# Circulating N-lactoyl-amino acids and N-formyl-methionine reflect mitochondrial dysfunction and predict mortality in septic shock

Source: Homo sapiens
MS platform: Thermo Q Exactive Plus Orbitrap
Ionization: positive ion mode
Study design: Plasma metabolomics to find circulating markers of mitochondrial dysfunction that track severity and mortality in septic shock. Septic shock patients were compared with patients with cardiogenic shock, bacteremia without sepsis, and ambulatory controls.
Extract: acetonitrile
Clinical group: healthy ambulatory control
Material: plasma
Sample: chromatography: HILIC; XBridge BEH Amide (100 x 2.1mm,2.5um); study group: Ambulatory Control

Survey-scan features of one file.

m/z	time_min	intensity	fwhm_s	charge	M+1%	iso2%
212.113	3.84	9.8e4	5	-	-	-
270.135	3.84	8.7e4	6	-	-	-
253.109	3.84	8.5e4	5	-	-	-
201.051	3.84	8.5e4	9	-	-	-
254.824	3.84	8.2e4	10	-	-	-
239.058	3.84	7.8e4	5	-	-	-
314.779	3.84	7.0e4	9	-	-	-
180.087	3.84	6.7e4	11	-	-	-
185.056	3.84	6.1e4	12	-	-	-
113.060	3.84	5.8e4	7	-	-	-
227.039	3.84	5.6e4	6	-	-	-
252.125	3.84	5.5e4	7	-	-	-
255.144	3.84	5.3e4	6	-	-	-
716.025	3.84	5.0e4	26	-	-	-
759.572	3.84	4.6e4	10	-	-	-
80.948	3.86	9.5e5	14	-	-	-
137.046	3.86	8.1e5	5	-	-	-
82.945	3.86	3.8e5	14	-	-	-
257.226	3.86	3.1e5	4	-	-	-
104.071	3.86	2.9e5	39	-	-	-
288.092	3.86	2.9e5	5	-	-	-
96.922	3.86	2.7e5	13	-	-	-
298.115	3.86	2.6e5	5	-	-	-
287.100	3.86	2.5e5	12	-	-	-
217.068	3.86	2.4e5	6	-	-	-
302.196	3.86	2.4e5	17	1	15	-
249.021	3.86	2.1e5	5	-	-	-
293.047	3.86	2.0e5	6	-	-	-
251.075	3.86	1.9e5	7	-	-	-
269.088	3.86	1.8e5	5	-	-	-
166.072	3.86	1.7e5	6	-	-	-
206.118	3.86	1.5e5	7	-	-	-
196.865	3.86	1.4e5	13	-	-	-
138.907	3.86	1.2e5	11	-	-	-
343.005	3.86	1.0e5	7	-	-	-
134.060	3.86	8.8e4	6	-	-	-
140.904	3.86	8.3e4	11	-	-	-
535.288	3.86	7.8e4	4	-	-	-
203.081	3.86	7.8e4	11	-	-	-
98.919	3.86	7.8e4	13	-	-	-
112.896	3.86	7.8e4	13	-	-	-
271.075	3.86	7.3e4	6	-	-	-
269.139	3.86	7.2e4	5	-	-	-
718.022	3.86	7.0e4	6	-	-	-
345.003	3.86	6.7e4	9	-	-	-
188.092	3.86	6.3e4	32	-	-	-
142.061	3.86	6.1e4	32	-	-	-
258.818	3.86	5.8e4	10	-	-	-
316.776	3.86	5.5e4	11	-	-	-
200.859	3.86	5.4e4	13	-	-	-
250.079	3.86	5.2e4	5	-	-	-
247.168	3.86	4.9e4	10	-	-	-
720.019	3.86	4.7e4	32	-	-	-
510.280	3.86	4.5e4	5	-	-	-
272.795	3.86	4.3e4	11	-	-	-
312.782	3.86	4.3e4	13	-	-	-
341.009	3.86	4.3e4	6	-	-	-
173.129	3.89	2.2e5	9	-	-	-
245.096	3.89	1.8e5	5	-	-	-
291.069	3.89	1.1e5	6	-	-	-
240.097	3.89	1.0e5	15	-	-	-
314.146	3.89	9.0e4	11	-	-	-
222.076	3.89	8.1e4	7	-	-	-
197.102	3.89	5.9e4	6	-	-	-
268.152	3.89	4.9e4	6	-	-	-
347.961	3.89	4.0e4	6	-	-	-
134.027	3.91	1.5e5	6	-	-	-
162.076	3.91	1.3e5	6	-	-	-
172.072	3.91	8.2e4	39	-	-	-
88.022	3.91	6.2e4	11	-	-	-
274.165	3.91	4.4e4	6	-	-	-
263.103	3.93	1.5e5	8	-	-	-
285.085	3.93	6.7e4	6	-	-	-
235.058	3.93	4.1e4	6	-	-	-
267.170	3.95	1.2e6	6	1	15	-
224.128	3.95	5.0e5	6	1	12	-
174.998	3.95	2.0e5	14	-	-	-
236.998	3.95	1.7e5	14	-	-	-
313.101	3.95	1.2e5	8	-	-	-
98.071	3.95	9.2e4	42	-	-	-
281.113	3.95	7.4e4	5	-	-	-
294.957	3.95	7.4e4	5	-	-	-
136.048	3.95	5.8e4	9	-	-	-
303.095	3.95	5.0e4	5	-	-	-
144.987	3.95	4.5e4	10	-	-	-
246.098	3.95	4.2e4	6	-	-	-
158.027	3.97	3.7e5	5	-	-	-
275.106	3.97	6.3e4	8	-	-	-
297.088	3.97	4.2e4	8	-	-	-
504.117	3.99	3.7e5	6	1	23	-
509.073	3.99	1.4e5	5	-	-	-
531.054	3.99	9.7e4	7	-	-	-
160.133	4.01	1.0e6	7	1	9	-
104.992	4.01	2.6e5	14	-	-	-
307.020	4.01	2.4e5	4	-	-	-
73.076	4.01	1.3e5	12	-	-	-
251.128	4.01	9.9e4	6	-	-	-
128.954	4.01	8.7e4	5	-	-	-
409.149	4.01	6.5e4	7	-	-	-
176.038	4.01	5.6e4	6	-	-	-
